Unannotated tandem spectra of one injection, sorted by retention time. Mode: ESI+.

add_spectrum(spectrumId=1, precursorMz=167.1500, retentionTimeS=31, ms2=[(84.959,100),(102.970,26),(120.980,15),(143.996,7),(167.154,39)])

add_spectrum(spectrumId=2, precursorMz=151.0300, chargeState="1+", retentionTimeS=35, ms2=[(82.014,10),(86.992,11),(100.024,50),(105.003,28),(110.008,11),(118.034,14),(123.013,5),(128.019,100),(146.029,15)])

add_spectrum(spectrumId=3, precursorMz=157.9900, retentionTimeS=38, ms2=[(75.935,51),(78.997,8),(93.946,25),(97.007,35),(106.991,43),(111.956,13),(115.964,5),(116.961,97),(125.002,76),(134.972,100),(152.982,6)])

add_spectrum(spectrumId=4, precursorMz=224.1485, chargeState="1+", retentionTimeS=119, ms2=[(84.959,8),(90.947,17),(93.070,4),(102.947,6),(102.970,4),(113.963,79),(119.049,4),(131.974,29),(137.963,5),(141.958,91),(153.959,7),(155.974,36),(159.968,100),(165.054,6),(177.956,19),(183.007,8),(200.971,26)])

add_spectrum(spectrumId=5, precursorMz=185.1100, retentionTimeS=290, ms2=[(84.959,100),(102.970,23),(120.980,13),(125.986,6),(132.966,4),(134.012,5),(143.996,22),(162.007,20)])

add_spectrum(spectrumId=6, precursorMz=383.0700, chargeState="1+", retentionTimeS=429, ms2=[(288.124,4),(289.132,77),(303.148,11),(383.074,100)])

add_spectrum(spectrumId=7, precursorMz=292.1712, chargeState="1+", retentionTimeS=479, ms2=[(100.075,13),(156.138,100),(292.172,11)])

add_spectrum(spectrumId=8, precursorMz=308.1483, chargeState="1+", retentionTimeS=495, ms2=[(116.052,40),(172.115,29),(204.087,2),(308.148,100)])

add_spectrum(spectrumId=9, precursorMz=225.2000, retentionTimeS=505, ms2=[(83.085,13),(100.112,100),(143.117,20)])

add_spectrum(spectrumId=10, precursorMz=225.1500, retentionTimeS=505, ms2=[(83.085,14),(100.112,100),(143.117,20),(225.148,41)])

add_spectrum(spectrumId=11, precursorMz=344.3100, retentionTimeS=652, ms2=[(88.075,48),(106.086,100),(283.262,20),(344.314,18)])

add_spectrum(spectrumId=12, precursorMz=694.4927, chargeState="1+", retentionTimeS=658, ms2=[(126.911,5),(166.985,4),(237.726,5),(251.961,5),(327.077,9),(361.409,4),(383.139,25),(439.202,51),(495.264,100),(551.324,41),(607.391,62),(632.135,5),(663.449,43)])

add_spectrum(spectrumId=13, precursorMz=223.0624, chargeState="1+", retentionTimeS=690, ms2=[(91.912,17),(112.966,74),(140.961,73),(158.972,100),(223.063,94)])

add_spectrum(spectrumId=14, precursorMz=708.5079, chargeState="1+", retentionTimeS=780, ms2=[(227.200,29),(327.077,9),(383.139,24),(439.201,49),(495.263,100),(551.325,46),(607.388,46),(663.453,35)])

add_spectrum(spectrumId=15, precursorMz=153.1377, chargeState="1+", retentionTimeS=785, ms2=[(79.996,1),(89.002,17),(98.007,6),(101.011,3),(112.017,7),(117.959,7),(118.967,1),(135.969,4),(140.975,2),(153.138,100)])

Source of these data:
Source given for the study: environmental samples
Mass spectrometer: Q Exactive
Sample: setting: Amazon rain-forest soil; material: soil dissolved organic matter; extract: solid phase extraction (PPL), methanol; method: C18 reverse phase, positive mode, Q Exactive
Dataset: Soil DOM
